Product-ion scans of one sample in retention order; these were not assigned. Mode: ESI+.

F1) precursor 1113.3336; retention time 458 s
(59.061,1000)

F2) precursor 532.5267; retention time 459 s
(55.020,57);
(89.015,109);
(89.058,89);
(143.017,266);
(151.094,243);
(161.021,65);
(329.212,186);
(329.237,23);
(333.306,23);
(347.230,48);
(515.358,145);
(515.402,87);
(515.416,619);
(532.528,1000)

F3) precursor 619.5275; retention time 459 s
(159.116,34);
(283.233,18);
(337.279,43);
(339.283,155);
(369.316,21);
(527.483,74);
(545.485,81);
(601.522,902);
(619.530,1000)

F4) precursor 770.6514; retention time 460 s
(184.075,1000);
(186.073,37);
(236.237,309);
(497.362,90);
(572.587,128);
(590.591,488);
(629.529,151);
(629.552,101);
(711.527,143);
(711.552,71);
(752.625,110);
(752.653,670);
(752.679,37)

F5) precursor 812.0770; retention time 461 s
(125.000,50);
(184.073,1000);
(626.591,135);
(628.592,525);
(652.594,50);
(750.591,58);
(751.550,69);
(751.588,205);
(752.583,990);
(776.592,168);
(787.672,513);
(788.647,129);
(788.675,110);
(809.652,514)

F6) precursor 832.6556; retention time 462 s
(184.072,105);
(612.613,64);
(630.624,25);
(649.521,49);
(652.615,18);
(652.640,16);
(670.634,67);
(691.600,60);
(773.502,33);
(773.528,29);
(774.640,339);
(792.551,17);
(803.117,42);
(832.660,1000)

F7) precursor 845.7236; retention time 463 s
(184.073,208);
(787.597,32);
(787.669,1000);
(845.718,254)

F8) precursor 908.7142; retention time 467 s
(184.073,83);
(281.052,36);
(341.020,43);
(355.070,89);
(371.101,84);
(429.092,46);
(445.121,65);
(850.666,1000);
(908.721,186)

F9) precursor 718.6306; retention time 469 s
(83.083,37);
(100.114,314);
(184.072,394);
(327.303,33);
(577.538,65);
(603.536,44);
(718.641,1000)

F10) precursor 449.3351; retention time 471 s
(59.063,348);
(419.335,39);
(449.339,1000)

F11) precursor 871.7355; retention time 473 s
(184.073,172);
(784.578,25);
(811.547,33);
(811.675,59);
(813.684,1000);
(871.731,139)

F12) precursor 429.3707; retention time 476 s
(100.111,839);
(165.092,1000);
(177.099,372);
(191.114,258);
(219.134,138)

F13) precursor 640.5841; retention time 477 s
(100.114,29);
(248.251,13);
(266.252,18);
(339.291,160);
(340.295,353);
(341.297,279);
(577.511,13);
(577.579,19);
(604.531,23);
(605.490,11);
(605.543,528);
(623.553,43);
(640.583,1000)

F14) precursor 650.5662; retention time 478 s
(327.300,128);
(337.281,162);
(339.291,65);
(353.306,249);
(615.521,622);
(615.543,1000);
(632.602,44);
(650.563,202)

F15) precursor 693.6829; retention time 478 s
(100.109,28);
(236.238,241);
(254.246,24);
(264.271,37);
(295.194,57);
(321.212,244);
(377.237,98);
(558.554,61);
(573.459,31);
(576.573,1000);
(594.582,269);
(633.480,411);
(693.681,227)

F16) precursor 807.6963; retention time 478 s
(184.074,45);
(359.264,17);
(360.270,13);
(387.292,18);
(388.294,18);
(421.330,9);
(449.361,9);
(624.507,13);
(624.560,8);
(624.628,66);
(666.599,21);
(748.509,18);
(748.624,177);
(807.690,1000)

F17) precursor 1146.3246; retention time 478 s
(221.084,14);
(266.999,20);
(281.051,58);
(341.019,60);
(355.071,204);
(371.103,187);
(429.090,174);
(445.122,148);
(503.110,63);
(519.138,27);
(577.127,14);
(1095.256,14);
(1111.295,158);
(1146.328,1000)

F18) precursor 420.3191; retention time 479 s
(149.025,67);
(162.947,170);
(275.162,121);
(281.007,291);
(284.983,62);
(297.019,94);
(309.158,128);
(312.996,129);
(313.021,129);
(325.041,461);
(337.225,134);
(385.136,36);
(411.319,519);
(420.317,1000)

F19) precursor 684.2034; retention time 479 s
(147.066,37);
(207.033,61);
(221.085,106);
(267.000,57);
(281.052,72);
(295.103,24);
(324.988,21);
(341.019,360);
(355.071,225);
(400.985,50);
(429.089,504);
(475.004,15);
(489.056,22);
(684.202,1000)

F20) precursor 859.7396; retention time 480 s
(184.074,323);
(751.604,21);
(760.577,42);
(800.528,64);
(800.598,21);
(801.680,1000);
(823.697,22);
(824.623,29)

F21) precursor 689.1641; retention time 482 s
(223.089,160);
(343.017,694);
(344.013,794);
(405.991,647);
(431.094,1000);
(432.091,445);
(433.070,334);
(433.093,167);
(450.121,454)

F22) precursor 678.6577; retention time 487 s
(100.114,328);
(379.286,955);
(381.297,649);
(383.317,581);
(407.309,269);
(407.323,282);
(433.344,281);
(461.359,221);
(519.446,176);
(545.455,180);
(579.583,183);
(580.543,1000);
(601.513,669);
(661.537,182)

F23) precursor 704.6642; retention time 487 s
(59.062,65);
(100.116,10);
(121.100,5);
(133.082,11);
(184.073,242);
(185.074,27);
(317.219,35);
(369.352,10);
(370.353,48);
(462.239,21);
(628.608,68);
(704.662,1000)

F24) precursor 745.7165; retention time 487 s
(184.073,50);
(262.252,85);
(264.269,136);
(282.278,22);
(598.598,26);
(610.593,75);
(628.600,1000);
(646.612,276);
(685.407,22);
(745.717,223)

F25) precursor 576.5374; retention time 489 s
(105.073,15);
(133.085,34);
(175.152,24);
(186.152,20);
(189.162,20);
(191.111,15);
(221.144,16);
(233.188,16);
(321.244,37);
(515.356,24);
(559.361,62);
(559.387,91);
(559.479,76);
(576.537,1000)

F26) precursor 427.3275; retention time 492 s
(100.112,77);
(101.115,34);
(118.919,19);
(162.947,139);
(184.072,35);
(222.020,83);
(264.268,177);
(344.989,48);
(418.322,335);
(427.327,1000)

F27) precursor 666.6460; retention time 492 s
(59.064,22);
(264.271,97);
(282.275,33);
(318.300,20);
(337.272,114);
(369.297,17);
(369.340,177);
(430.370,18);
(607.557,32);
(630.614,77);
(631.560,395);
(648.629,440);
(649.564,146);
(666.640,1000)

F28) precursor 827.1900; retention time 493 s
(184.073,373);
(185.079,21);
(614.625,21);
(654.615,121);
(655.619,75);
(778.609,285);
(779.610,217);
(815.701,1000);
(816.703,923);
(827.187,319)

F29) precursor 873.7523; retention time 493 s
(184.074,178);
(815.701,1000);
(873.750,157)

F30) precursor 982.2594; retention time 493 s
(223.063,24);
(267.003,21);
(281.051,70);
(297.082,14);
(341.017,65);
(355.070,173);
(371.101,234);
(429.088,81);
(445.120,136);
(447.105,11);
(503.104,25);
(519.133,35);
(521.127,15);
(982.256,1000)

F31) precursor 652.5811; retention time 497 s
(339.290,124);
(353.304,152);
(355.318,33);
(617.551,1000);
(634.614,74);
(635.556,32);
(652.588,327)

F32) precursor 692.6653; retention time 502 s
(59.059,8);
(100.109,65);
(100.117,22);
(263.232,35);
(280.261,36);
(369.355,239);
(391.326,21);
(454.428,46);
(577.499,78);
(657.507,83);
(657.540,111);
(657.572,236);
(675.538,56);
(692.667,1000)

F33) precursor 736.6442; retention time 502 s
(88.114,29);
(100.112,148);
(179.003,22);
(264.271,33);
(369.350,71);
(431.275,25);
(619.619,21);
(631.605,39);
(631.642,68);
(637.629,34);
(649.622,30);
(701.578,117);
(719.579,27);
(736.645,1000)

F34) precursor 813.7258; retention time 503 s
(184.073,1000);
(264.270,91);
(265.272,65);
(615.634,84);
(632.641,28);
(633.633,229);
(672.622,24);
(672.647,46);
(753.578,21);
(795.686,772)

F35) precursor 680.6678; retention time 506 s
(59.063,110);
(381.301,215);
(383.318,164);
(407.311,58);
(409.330,64);
(435.347,65);
(463.379,64);
(519.440,50);
(547.469,61);
(551.334,55);
(575.502,100);
(603.534,57);
(663.450,236);
(680.660,1000)

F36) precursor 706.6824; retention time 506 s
(59.063,101);
(264.271,15);
(370.369,11);
(519.441,5);
(605.613,8);
(629.523,9);
(629.554,7);
(630.619,42);
(648.641,6);
(706.680,1000)

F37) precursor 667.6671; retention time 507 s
(236.239,64);
(250.256,24);
(339.289,167);
(340.293,123);
(367.319,166);
(368.325,175);
(604.602,253);
(622.615,78);
(632.568,1000);
(649.625,34);
(649.652,21);
(650.586,92);
(667.661,29)

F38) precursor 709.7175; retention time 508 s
(88.114,288);
(236.237,106);
(264.265,41);
(586.570,33);
(586.606,39);
(592.621,35);
(594.548,37);
(594.578,23);
(604.600,626);
(610.616,33);
(622.613,282);
(664.474,22);
(692.502,40);
(709.716,1000)

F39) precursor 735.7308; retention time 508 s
(59.064,20);
(88.114,316);
(184.075,78);
(262.254,26);
(264.270,171);
(600.613,59);
(618.583,20);
(618.619,134);
(630.621,501);
(636.601,27);
(636.631,207);
(648.633,191);
(718.545,22);
(735.737,1000)

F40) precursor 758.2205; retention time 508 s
(147.066,34);
(207.032,29);
(221.085,61);
(267.000,16);
(281.052,287);
(295.104,15);
(326.967,31);
(341.019,136);
(355.071,96);
(415.038,95);
(429.089,146);
(503.109,216);
(741.198,11);
(758.221,1000)

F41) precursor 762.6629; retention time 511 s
(100.113,252);
(184.073,1000);
(281.051,197);
(282.052,171);
(283.049,277);
(342.019,102);
(343.020,172);
(344.022,150);
(431.084,144);
(433.078,118);
(505.094,149);
(506.108,124);
(507.101,165);
(663.460,155)

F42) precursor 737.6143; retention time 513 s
(88.113,228);
(179.006,165);
(579.537,872);
(619.619,240);
(620.638,274);
(632.626,200);
(632.653,104);
(637.630,173);
(638.663,104);
(650.628,281);
(671.634,142);
(702.567,237);
(702.590,531);
(737.611,1000)

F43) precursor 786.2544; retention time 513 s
(184.072,219);
(645.623,18);
(786.255,1000)

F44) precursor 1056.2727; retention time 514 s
(223.066,7);
(267.000,18);
(281.053,39);
(297.081,12);
(341.017,49);
(355.071,157);
(371.102,199);
(415.030,8);
(429.090,100);
(445.121,124);
(503.115,22);
(519.135,30);
(593.151,6);
(1056.276,1000)

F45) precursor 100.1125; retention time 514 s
(53.043,41);
(55.058,1000);
(83.088,786);
(100.114,722)

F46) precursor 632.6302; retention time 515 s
(262.250,22);
(266.285,135);
(268.304,28);
(284.295,29);
(366.372,18);
(369.342,8);
(597.536,10);
(606.611,7);
(614.621,205);
(632.628,1000)

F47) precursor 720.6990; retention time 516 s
(59.062,80);
(88.113,57);
(184.071,112);
(335.216,55);
(369.355,301);
(579.534,1000);
(605.548,82);
(619.608,104);
(621.313,43);
(633.633,68);
(661.520,42);
(703.485,78);
(703.553,48);
(720.702,838)

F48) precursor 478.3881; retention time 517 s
(88.077,130);
(88.113,1000);
(478.382,639)

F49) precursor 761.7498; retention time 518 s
(184.073,447);
(185.078,73);
(264.269,137);
(278.284,43);
(308.291,47);
(310.314,49);
(337.274,41);
(339.287,33);
(626.625,73);
(644.634,1000);
(662.644,322);
(744.545,54);
(744.576,34);
(761.746,281)

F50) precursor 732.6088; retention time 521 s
(184.074,81);
(433.334,67);
(435.349,109);
(437.366,124);
(461.351,43);
(461.370,75);
(491.406,27);
(515.400,41);
(543.425,29);
(573.487,218);
(599.496,58);
(599.515,48);
(715.579,81);
(732.610,1000)

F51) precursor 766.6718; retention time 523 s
(88.077,24);
(88.114,173);
(100.115,7);
(184.074,9);
(282.281,8);
(308.294,9);
(310.314,5);
(361.277,9);
(387.293,6);
(493.393,6);
(581.546,10);
(649.638,6);
(706.494,5);
(766.668,1000)

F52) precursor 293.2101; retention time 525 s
(91.055,28);
(102.127,59);
(150.026,24);
(151.107,48);
(168.116,13);
(171.993,25);
(173.988,13);
(209.110,42);
(210.081,14);
(237.113,60);
(251.123,92);
(293.211,1000)

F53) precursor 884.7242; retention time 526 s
(184.072,50);
(521.471,19);
(523.468,30);
(547.476,58);
(549.483,63);
(569.451,20);
(587.467,138);
(589.476,53);
(595.466,19);
(599.503,55);
(849.700,262);
(867.686,27);
(867.729,41);
(884.711,1000)

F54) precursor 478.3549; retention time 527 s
(88.074,112);
(88.113,1000);
(478.351,144)

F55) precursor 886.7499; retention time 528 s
(259.206,40);
(569.456,22);
(571.471,38);
(573.485,53);
(575.504,103);
(595.476,112);
(597.486,35);
(833.694,31);
(851.712,1000);
(886.742,717)

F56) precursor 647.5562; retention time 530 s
(332.314,14);
(360.342,22);
(441.299,12);
(445.375,8);
(612.601,176);
(647.555,1000)

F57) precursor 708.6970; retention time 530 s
(59.064,154);
(409.331,273);
(411.347,586);
(435.348,343);
(437.360,103);
(463.377,224);
(491.409,178);
(519.445,139);
(521.455,55);
(547.474,207);
(575.502,367);
(603.530,111);
(632.631,45);
(708.692,1000)

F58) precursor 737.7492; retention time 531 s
(88.113,299);
(252.269,16);
(264.268,181);
(282.277,26);
(602.629,16);
(614.621,47);
(632.631,752);
(650.641,232);
(737.746,1000)

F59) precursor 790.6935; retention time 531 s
(83.088,9);
(100.113,135);
(184.071,34);
(445.034,7);
(605.546,40);
(632.616,18);
(632.633,9);
(672.610,12);
(672.638,18);
(730.617,18);
(756.558,9);
(770.583,6);
(772.542,13);
(790.691,1000)

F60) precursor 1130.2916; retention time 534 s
(266.999,12);
(281.052,28);
(297.083,9);
(341.018,32);
(355.071,109);
(371.102,153);
(415.040,6);
(429.090,77);
(445.120,111);
(503.108,19);
(519.138,22);
(1130.296,1000)

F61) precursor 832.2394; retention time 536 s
(147.066,23);
(207.033,27);
(221.085,106);
(266.999,38);
(281.051,185);
(295.103,24);
(341.018,74);
(355.070,466);
(415.037,74);
(429.089,105);
(503.107,104);
(577.126,51);
(815.212,29);
(832.238,1000)

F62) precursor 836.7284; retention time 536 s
(184.073,500);
(221.086,268);
(281.050,331);
(283.048,455);
(355.067,442);
(356.070,568);
(357.067,961);
(358.070,464);
(359.067,326);
(523.465,228);
(545.456,247);
(777.596,292);
(801.700,658);
(836.729,1000)

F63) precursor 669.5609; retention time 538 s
(147.118,49);
(161.131,73);
(163.148,22);
(189.160,44);
(237.171,21);
(243.211,56);
(259.241,58);
(287.268,23);
(287.281,23);
(301.223,164);
(367.329,26);
(369.351,1000);
(609.322,22);
(669.565,796)

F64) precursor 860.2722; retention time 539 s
(259.204,28);
(563.451,51);
(563.482,30);
(825.701,111);
(830.110,12);
(860.279,1000)

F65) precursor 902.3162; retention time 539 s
(88.073,94);
(88.115,283);
(309.225,39);
(575.512,54);
(599.509,109);
(605.482,55);
(619.478,111);
(629.477,56);
(866.757,131);
(867.705,164);
(885.718,100);
(902.312,1000)

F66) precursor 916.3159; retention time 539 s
(100.114,115);
(261.216,32);
(524.453,33);
(575.495,63);
(597.486,107);
(598.477,41);
(598.497,71);
(600.494,43);
(601.510,43);
(602.520,57);
(835.712,50);
(880.742,820);
(881.738,204);
(916.321,1000)

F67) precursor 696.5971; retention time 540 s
(189.163,93);
(254.263,72);
(293.215,163);
(311.219,125);
(369.352,908);
(370.364,169);
(397.339,139);
(423.348,99);
(439.373,89);
(563.496,78);
(581.539,1000);
(661.607,134);
(678.678,192);
(696.602,961)

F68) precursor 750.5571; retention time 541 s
(88.077,35);
(88.114,160);
(361.264,12);
(369.341,14);
(432.350,33);
(632.620,9);
(633.630,32);
(651.652,20);
(692.568,9);
(709.382,412);
(715.617,12);
(750.559,1000)

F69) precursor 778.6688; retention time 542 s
(100.112,34);
(193.015,22);
(221.048,93);
(237.045,13);
(461.294,38);
(473.329,158);
(549.475,13);
(577.522,23);
(713.573,13);
(725.612,60);
(743.622,469);
(760.641,13);
(761.630,47);
(778.659,1000)

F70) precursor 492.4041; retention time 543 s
(100.112,38);
(101.119,35);
(102.129,1000);
(167.033,25);
(251.050,51);
(307.107,112);
(363.167,153);
(393.289,38);
(411.096,26);
(419.230,184);
(475.168,56);
(475.281,42);
(475.300,245);
(492.402,695)

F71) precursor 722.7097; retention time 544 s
(59.063,123);
(369.353,80);
(423.346,118);
(425.365,289);
(435.341,80);
(449.362,341);
(463.377,103);
(477.395,95);
(521.456,130);
(575.509,150);
(607.557,104);
(623.656,300);
(646.651,78);
(722.715,1000)

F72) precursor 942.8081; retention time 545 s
(100.113,14);
(184.068,8);
(576.495,8);
(597.498,22);
(599.494,25);
(601.515,29);
(603.536,13);
(604.545,8);
(843.722,9);
(855.729,11);
(879.735,146);
(907.766,69);
(924.810,9);
(942.797,1000)

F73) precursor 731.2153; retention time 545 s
(223.060,105);
(281.053,329);
(282.056,71);
(341.022,207);
(355.040,106);
(355.073,343);
(367.330,54);
(369.351,1000);
(370.352,641);
(370.366,81);
(371.101,54);
(372.100,81);
(695.581,37);
(696.571,203)

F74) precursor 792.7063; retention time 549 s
(74.100,9);
(83.087,9);
(100.113,111);
(184.075,12);
(369.348,7);
(603.531,10);
(607.557,9);
(696.599,12);
(732.542,10);
(732.576,10);
(756.616,9);
(792.703,1000)

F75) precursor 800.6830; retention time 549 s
(184.071,742);
(265.274,147);
(337.238,133);
(360.346,257);
(503.407,122);
(505.425,162);
(597.497,132);
(696.583,214);
(715.603,145);
(740.624,1000);
(740.665,98);
(742.594,369);
(742.623,148);
(783.565,152)

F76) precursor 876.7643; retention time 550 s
(184.073,1000);
(549.488,354);
(576.465,425);
(577.460,230);
(577.497,363);
(585.483,241);
(601.517,425);
(603.524,435);
(617.527,275);
(789.607,621);
(816.575,253);
(841.685,481);
(841.718,412);
(841.743,941)

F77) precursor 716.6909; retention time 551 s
(59.064,196);
(412.350,7);
(433.325,5);
(434.331,5);
(459.346,12);
(575.504,15);
(714.402,9);
(716.692,1000)

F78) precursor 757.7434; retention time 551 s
(55.057,11);
(83.087,34);
(100.113,487);
(337.241,31);
(338.244,19);
(697.585,87);
(757.745,1000)

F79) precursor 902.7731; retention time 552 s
(184.074,51);
(575.499,262);
(577.523,55);
(589.503,75);
(591.528,47);
(597.501,80);
(603.528,54);
(605.464,75);
(605.485,84);
(625.527,47);
(629.478,245);
(849.741,70);
(867.742,1000);
(885.723,188)

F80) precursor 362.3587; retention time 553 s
(58.075,22);
(279.140,36);
(362.362,1000)

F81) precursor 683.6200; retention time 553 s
(147.119,26);
(161.133,32);
(279.232,32);
(367.334,161);
(368.338,193);
(369.351,697);
(370.355,1000);
(648.579,382);
(683.624,541)

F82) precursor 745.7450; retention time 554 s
(88.077,1000);
(88.114,642);
(184.070,142);
(604.528,103);
(604.550,124);
(646.598,213);
(687.570,594);
(728.646,68)

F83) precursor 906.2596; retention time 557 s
(147.066,11);
(207.032,19);
(221.085,55);
(266.999,15);
(281.052,68);
(295.104,19);
(341.018,86);
(355.071,188);
(400.985,11);
(415.037,19);
(429.089,265);
(503.108,26);
(889.232,18);
(906.258,1000)

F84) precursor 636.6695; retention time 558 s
(267.195,29);
(268.198,19);
(268.300,232);
(282.273,7);
(286.307,43);
(337.281,16);
(368.387,101);
(537.538,11);
(600.611,8);
(601.513,52);
(618.655,284);
(619.543,10);
(619.635,10);
(636.669,1000)

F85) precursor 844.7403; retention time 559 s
(74.099,5);
(83.086,5);
(100.113,112);
(184.074,8);
(786.596,11);
(827.660,14);
(842.067,5);
(844.734,1000)

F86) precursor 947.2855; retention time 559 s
(59.062,44);
(690.524,8);
(947.281,1000)

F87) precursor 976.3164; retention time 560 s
(88.078,44);
(88.114,171);
(100.115,14);
(893.751,15);
(976.323,1000)

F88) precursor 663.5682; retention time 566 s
(161.134,63);
(175.147,38);
(179.146,35);
(203.177,33);
(233.229,34);
(245.229,32);
(277.218,184);
(295.227,267);
(369.352,1000);
(439.203,35);
(495.261,166);
(551.327,180);
(607.391,127);
(663.559,913)

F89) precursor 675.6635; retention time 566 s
(360.350,173);
(640.627,1000);
(658.637,24);
(675.663,144)

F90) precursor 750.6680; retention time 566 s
(88.114,80);
(451.375,79);
(465.389,15);
(477.398,112);
(479.409,60);
(493.421,44);
(505.425,29);
(521.449,43);
(549.488,375);
(561.489,26);
(563.507,62);
(577.515,25);
(591.542,41);
(750.659,1000)

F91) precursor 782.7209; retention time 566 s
(88.078,209);
(88.113,546);
(184.074,1000);
(522.460,44);
(523.468,128);
(551.508,571);
(577.520,47);
(599.501,116);
(723.492,199);
(747.620,104)

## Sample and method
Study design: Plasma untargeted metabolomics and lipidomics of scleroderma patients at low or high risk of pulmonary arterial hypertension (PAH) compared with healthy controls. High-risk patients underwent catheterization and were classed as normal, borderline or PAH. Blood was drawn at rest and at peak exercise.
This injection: method: reversed-phase LC-MS, positive mode, QTOF; run type: pooled QC
Dataset: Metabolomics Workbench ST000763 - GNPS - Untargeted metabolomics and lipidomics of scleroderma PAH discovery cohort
